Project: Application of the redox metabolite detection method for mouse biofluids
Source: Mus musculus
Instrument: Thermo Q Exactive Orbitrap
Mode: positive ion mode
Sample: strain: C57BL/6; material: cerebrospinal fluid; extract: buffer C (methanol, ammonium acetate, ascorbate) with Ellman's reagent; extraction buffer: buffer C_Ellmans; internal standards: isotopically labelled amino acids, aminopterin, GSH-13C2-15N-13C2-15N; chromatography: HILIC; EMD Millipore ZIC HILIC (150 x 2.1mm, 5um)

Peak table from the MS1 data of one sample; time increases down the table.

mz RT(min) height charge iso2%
125.096 5.23 3.0e4 - -
408.971 5.23 2.8e4 - -
852.795 5.23 2.8e4 - -
238.180 5.23 2.5e4 - -
837.771 5.23 2.5e4 - -
212.164 5.23 2.4e4 - -
156.102 5.23 1.8e4 - -
712.643 5.25 3.5e4 - -
810.752 5.25 2.5e4 - -
182.103 5.28 9.8e4 - -
336.105 5.28 2.9e4 - -
834.752 5.28 2.2e4 - -
160.181 5.28 2.1e4 - -
852.887 5.30 7.9e4 - -
468.389 5.30 5.9e4 - -
839.913 5.30 3.6e4 - -
185.117 5.30 3.0e4 - -
448.349 5.30 2.9e4 - -
473.102 5.30 2.5e4 - -
329.159 5.30 2.4e4 - -
185.154 5.30 2.1e4 - -
444.404 5.30 2.0e4 - -
112.050 5.33 8.9e4 - -
360.222 5.33 3.3e4 - -
370.431 5.33 3.0e4 - -
109.101 5.33 2.3e4 - -
862.782 5.33 2.2e4 - -
170.117 5.33 2.2e4 - -
228.098 5.35 3.0e4 - -
616.477 5.35 2.7e4 - -
804.941 5.35 2.7e4 - -
247.226 5.35 2.6e4 - -
168.138 5.35 2.4e4 - -
189.148 5.35 2.4e4 - -
188.129 5.35 2.0e4 - -
337.145 5.38 4.7e4 - -
932.858 5.38 3.0e4 - -
131.107 5.38 2.8e4 - -
157.122 5.38 2.7e4 - -
172.141 5.38 2.4e4 - -
169.122 5.40 3.6e4 - -
154.086 5.40 2.9e4 - -
193.122 5.40 2.7e4 - -
305.171 5.40 2.3e4 - -
154.050 5.42 2.3e4 - -
131.118 5.42 2.2e4 - -
239.128 5.45 2.8e4 - -
445.120 5.45 2.5e4 - -
153.127 5.45 2.3e4 - -
682.596 5.45 2.1e4 - -
200.201 5.45 2.0e4 - -
334.222 5.47 3.9e4 - -
122.060 5.47 2.8e4 - -
631.050 5.47 2.3e4 - -
460.269 5.50 6.7e4 - -
111.055 5.50 5.1e4 - -
117.139 5.50 4.0e4 - -
411.181 5.50 2.6e4 - -
126.091 5.50 2.1e4 - -
129.066 5.52 5.4e4 - -
358.201 5.52 3.7e4 - -
444.308 5.52 3.3e4 - -
121.072 5.52 3.2e4 - -
262.165 5.52 2.7e4 - -
203.143 5.52 2.6e4 - -
121.101 5.52 1.7e4 - -
492.404 5.55 1.1e5 - -
237.169 5.55 3.8e4 - -
165.062 5.55 3.3e4 - -
332.005 5.55 2.2e4 - -
140.107 5.55 2.1e4 - -
230.140 5.57 4.5e4 - -
405.299 5.57 2.7e4 - -
196.126 5.57 2.7e4 - -
280.104 5.57 2.6e4 - -
72.081 5.57 2.5e4 - -
417.376 5.57 2.4e4 - -
230.175 5.57 2.3e4 - -
86.096 5.60 1.0e5 - -
471.105 5.60 5.0e4 - -
378.357 5.60 3.3e4 - -
752.513 5.60 3.2e4 - -
410.186 5.60 2.8e4 - -
461.272 5.60 2.8e4 - -
159.076 5.60 2.7e4 - -
212.164 5.60 2.4e4 - -
195.138 5.60 1.7e4 - -
437.345 5.62 8.1e4 - -
138.116 5.62 7.7e4 - -
285.200 5.62 4.6e4 - -
580.322 5.62 4.5e4 - -
160.181 5.62 2.7e4 - -
360.977 5.62 2.6e4 - -
138.091 5.62 2.4e4 - -
142.086 5.62 2.2e4 - -
304.205 5.62 2.2e4 - -
930.847 5.65 6.0e4 - -
334.338 5.65 3.0e4 - -
654.565 5.65 2.8e4 - -
354.123 5.65 2.7e4 - -
149.013 5.65 2.4e4 - -
279.180 5.65 2.2e4 - -
116.107 5.65 2.1e4 - -
268.190 5.65 2.0e4 - -
431.384 5.67 6.0e4 - -
628.550 5.67 4.5e4 - -
270.315 5.67 2.8e4 - -
126.055 5.67 2.6e4 - -
824.766 5.67 2.4e4 - -
439.381 5.67 2.4e4 - -
150.121 5.67 2.0e4 - -
465.376 5.70 6.5e4 - -
600.519 5.70 6.0e4 - -
512.415 5.70 5.0e4 - -
493.407 5.70 4.1e4 - -
90.091 5.70 3.4e4 - -
489.360 5.70 3.3e4 - -
111.117 5.70 2.9e4 - -
250.051 5.70 2.5e4 - -
156.102 5.70 1.9e4 - -
449.293 5.72 3.0e4 - -
322.258 5.72 2.5e4 - -
128.071 5.72 2.5e4 - -
478.388 5.72 2.5e4 - -
864.798 5.72 2.4e4 - -
154.123 5.72 2.0e4 - -
212.149 5.72 1.8e4 - -
408.368 5.75 4.4e4 - -
682.596 5.75 2.7e4 - -
836.766 5.75 2.6e4 - -
168.138 5.75 2.0e4 - -
173.153 5.77 4.1e4 - -
273.253 5.77 3.3e4 - -
425.364 5.77 2.5e4 - -
171.076 5.77 2.3e4 - -
76.076 5.80 5.7e4 - -
546.463 5.80 4.3e4 - -
272.258 5.80 2.1e4 - -
449.366 5.82 8.7e4 - -
518.432 5.82 5.4e4 - -
280.104 5.82 2.6e4 - -
158.190 5.82 2.4e4 - -
376.305 5.82 2.0e4 - -
154.086 5.82 2.0e4 - -
314.146 5.84 3.1e4 - -
712.643 5.84 2.8e4 - -
281.185 5.84 2.7e4 - -
360.977 5.84 2.3e4 - -
122.060 5.84 2.0e4 - -
306.300 5.87 3.1e4 - -
185.165 5.87 2.8e4 - -
153.127 5.87 2.5e4 - -
170.117 5.87 2.3e4 - -
684.612 5.89 4.3e4 - -
253.179 5.89 3.5e4 - -
341.218 5.89 3.2e4 - -
112.050 5.89 2.4e4 - -
223.063 5.89 2.3e4 - -
269.124 5.89 2.3e4 - -
317.149 5.89 2.1e4 - -
186.160 5.89 2.1e4 - -
631.051 5.92 2.7e4 - -
238.180 5.92 2.5e4 - -
186.076 5.92 2.4e4 - -
158.117 5.92 2.4e4 - -
185.154 5.92 2.3e4 - -
374.062 5.94 5.4e4 - -
211.180 5.94 3.6e4 - -
226.097 5.94 2.6e4 - -
189.148 5.94 2.5e4 - -
496.420 5.94 2.5e4 - -
444.308 5.94 2.4e4 - -
127.073 5.97 1.1e5 - -
858.895 5.97 6.6e4 1 -
456.917 5.97 3.8e4 - -
332.999 5.97 3.1e4 - -
141.139 5.97 3.0e4 - -
307.043 5.97 3.0e4 - -
144.175 5.97 3.0e4 - -
874.783 5.97 2.6e4 - -
193.159 5.97 2.4e4 - -
242.284 5.97 2.1e4 - -
172.141 5.97 2.1e4 - -
630.048 5.99 8.7e4 - -
632.969 5.99 3.4e4 - -
442.938 5.99 3.0e4 - -
329.159 5.99 2.6e4 - -
131.118 5.99 1.9e4 - -
516.979 6.02 2.7e4 - -
160.120 6.02 2.6e4 - -
319.284 6.02 2.5e4 - -
127.075 6.02 2.5e4 - -
74.098 6.04 3.5e4 - -
278.247 6.04 2.8e4 - -
556.441 6.07 4.1e4 - -
256.175 6.07 3.0e4 - -
175.071 6.07 2.4e4 - -
133.105 6.07 2.0e4 - -
736.943 6.09 2.8e4 - -
616.477 6.09 2.3e4 - -
417.238 6.09 2.2e4 - -
122.060 6.12 2.5e4 - -
279.046 6.14 3.5e4 - -
193.053 6.17 9.3e4 - -
133.072 6.17 5.8e4 - -
124.024 6.17 5.0e4 - -
167.048 6.17 4.1e4 - -
445.119 6.17 2.8e4 - -
247.226 6.17 2.2e4 - -
237.196 6.19 7.6e4 - -
170.165 6.19 4.9e4 - -
129.139 6.19 4.5e4 - -
74.098 6.19 3.9e4 - -
186.185 6.19 2.8e4 - -
118.068 6.19 2.6e4 - -
464.144 6.19 2.5e4 - -
658.508 6.19 2.5e4 - -
199.039 6.19 2.1e4 - -
240.078 6.22 1.1e5 - -
474.009 6.22 8.2e4 - -
221.110 6.22 6.6e4 - -
185.092 6.22 5.4e4 - -
410.073 6.22 3.5e4 - -
166.086 6.22 3.2e4 - -
428.084 6.22 3.0e4 - -
295.023 6.22 2.8e4 - -
98.975 6.22 2.6e4 - -
392.012 6.22 2.5e4 - -
405.299 6.22 2.2e4 - -
142.035 6.24 5.6e4 - -
183.061 6.24 3.5e4 - -
217.107 6.24 2.7e4 - -
140.002 6.27 8.4e4 - -
528.998 6.27 8.0e4 - -
206.077 6.27 4.4e4 - -
134.117 6.27 4.2e4 - -
158.012 6.27 3.9e4 - -
197.165 6.27 3.7e4 - -
202.071 6.27 3.4e4 - -
185.117 6.27 2.9e4 - -
164.055 6.27 2.7e4 - -
111.117 6.27 2.6e4 - -
828.921 6.27 2.0e4 - -
127.112 6.27 1.9e4 - -
168.011 6.29 1.2e5 - -
784.958 6.29 1.1e5 1 -
241.079 6.29 8.1e4 - -
754.985 6.29 7.1e4 - -
430.001 6.29 6.0e4 - -
413.141 6.29 5.6e4 - -
198.087 6.29 4.1e4 - -
492.960 6.29 3.5e4 - -
222.055 6.29 3.0e4 - -
252.123 6.29 3.0e4 - -
176.092 6.29 2.9e4 - -
109.101 6.29 2.5e4 - -
222.112 6.29 2.4e4 - -
203.143 6.29 2.1e4 - -
372.319 6.29 1.7e4 - -
267.108 6.32 8.6e4 - -
354.038 6.32 8.6e4 - -
328.160 6.32 5.8e4 - -
155.154 6.32 5.3e4 - -
201.087 6.32 5.0e4 - -
280.139 6.32 4.1e4 - -
155.075 6.32 3.6e4 - -
127.050 6.32 3.1e4 - -
370.431 6.32 2.9e4 - -
231.097 6.32 2.7e4 - -
104.053 6.34 9.9e4 - -
230.066 6.34 6.9e4 - -
144.065 6.34 6.3e4 - -
559.997 6.34 5.7e4 - -
229.081 6.34 5.6e4 - -
146.081 6.34 5.1e4 - -
488.300 6.34 5.1e4 - -
157.071 6.34 4.5e4 - -
602.996 6.34 4.3e4 - -
84.044 6.34 2.9e4 - -
128.071 6.34 2.7e4 - -
238.180 6.34 2.6e4 - -
140.034 6.34 2.2e4 - -
171.076 6.37 7.0e4 - -
140.044 6.37 6.9e4 - -
176.037 6.37 4.1e4 - -
278.268 6.37 3.0e4 - -
91.054 6.37 2.1e4 - -
234.144 6.39 7.4e4 - -
194.048 6.39 7.1e4 - -
322.294 6.39 6.9e4 - -
129.066 6.39 5.6e4 - -
191.111 6.39 4.4e4 - -
337.030 6.39 4.3e4 - -
143.107 6.39 3.7e4 - -
196.126 6.39 2.9e4 - -
140.107 6.39 2.8e4 - -
236.113 6.39 2.8e4 - -
242.284 6.39 2.6e4 - -
425.363 6.39 2.3e4 - -
337.143 6.39 2.2e4 - -
122.060 6.39 2.0e4 - -
612.999 6.42 5.9e4 - -
116.107 6.42 3.5e4 - -
112.039 6.42 2.6e4 - -
566.942 6.44 9.0e4 - -
318.950 6.44 6.0e4 - -
878.812 6.44 2.9e4 - -
300.201 6.44 2.6e4 - -
279.180 6.44 2.5e4 - -
654.565 6.44 2.4e4 - -
384.978 6.47 5.7e4 - -
74.098 6.47 3.8e4 - -
930.844 6.47 3.4e4 - -
601.522 6.47 3.0e4 - -
251.033 6.47 2.8e4 - -
170.117 6.47 2.8e4 - -
354.123 6.47 2.6e4 - -
184.108 6.47 2.4e4 - -
194.154 6.47 2.4e4 - -
186.944 6.47 2.0e4 - -
154.086 6.49 3.2e4 - -
147.076 6.49 2.5e4 - -
278.247 6.49 2.4e4 - -
189.123 6.49 2.3e4 - -
336.105 6.49 2.1e4 - -
329.159 6.49 1.9e4 - -
121.040 6.52 9.4e4 - -
222.097 6.52 5.0e4 - -
489.360 6.52 3.4e4 - -
169.170 6.52 3.4e4 - -
712.642 6.52 2.8e4 - -
550.216 6.52 2.6e4 - -
75.093 6.52 2.4e4 - -
542.959 6.52 2.4e4 - -
288.253 6.52 2.1e4 - -
183.149 6.54 3.0e4 - -
139.075 6.54 2.8e4 - -
144.102 6.54 2.5e4 - -
566.034 6.54 2.5e4 - -
142.086 6.54 2.3e4 - -
600.467 6.54 2.0e4 - -
445.119 6.57 2.3e4 - -
874.782 6.57 2.2e4 - -
157.122 6.57 2.2e4 - -
182.190 6.59 1.1e5 - -
358.201 6.59 3.1e4 - -
336.016 6.59 2.2e4 - -
417.039 6.62 5.6e4 - -
175.108 6.62 4.7e4 - -
160.181 6.62 3.1e4 - -
186.168 6.62 2.5e4 - -
340.267 6.62 2.4e4 - -
131.086 6.62 2.4e4 - -
266.074 6.64 7.5e4 - -
487.178 6.64 3.7e4 - -
173.119 6.64 2.4e4 - -
125.107 6.64 2.2e4 - -
448.290 6.67 1.1e5 - -
451.007 6.67 7.9e4 - -
148.025 6.67 6.4e4 - -
632.969 6.67 2.7e4 - -
205.137 6.67 2.6e4 - -
125.096 6.67 2.6e4 - -
189.148 6.67 2.3e4 - -
124.041 6.67 1.9e4 - -
204.087 6.69 1.2e5 - -
224.113 6.69 1.1e5 - -
230.158 6.69 6.8e4 - -
157.061 6.69 6.1e4 - -
246.094 6.69 5.6e4 - -
178.035 6.69 4.3e4 - -
123.117 6.69 4.2e4 - -
245.160 6.69 3.8e4 - -
364.342 6.69 3.4e4 - -
205.118 6.69 3.4e4 - -
214.191 6.69 2.7e4 - -
74.060 6.69 2.4e4 - -
111.117 6.69 2.0e4 - -
417.376 6.69 1.9e4 - -
417.238 6.69 1.8e4 - -
165.087 6.72 1.1e5 - -
166.071 6.72 5.1e4 - -
308.279 6.72 3.5e4 - -
122.060 6.72 3.4e4 - -
109.101 6.72 2.9e4 - -
131.107 6.72 2.9e4 - -
270.315 6.72 2.6e4 - -
180.102 6.72 2.6e4 - -
158.081 6.72 2.5e4 - -
200.201 6.72 2.2e4 - -
180.110 6.72 2.0e4 - -
654.951 6.72 2.0e4 - -
203.143 6.72 1.9e4 - -
154.050 6.74 3.6e4 - -
122.096 6.74 2.8e4 - -
284.133 6.74 2.7e4 - -
229.199 6.74 2.6e4 - -
168.138 6.74 2.3e4 - -
405.299 6.74 2.2e4 - -
195.061 6.74 2.1e4 - -
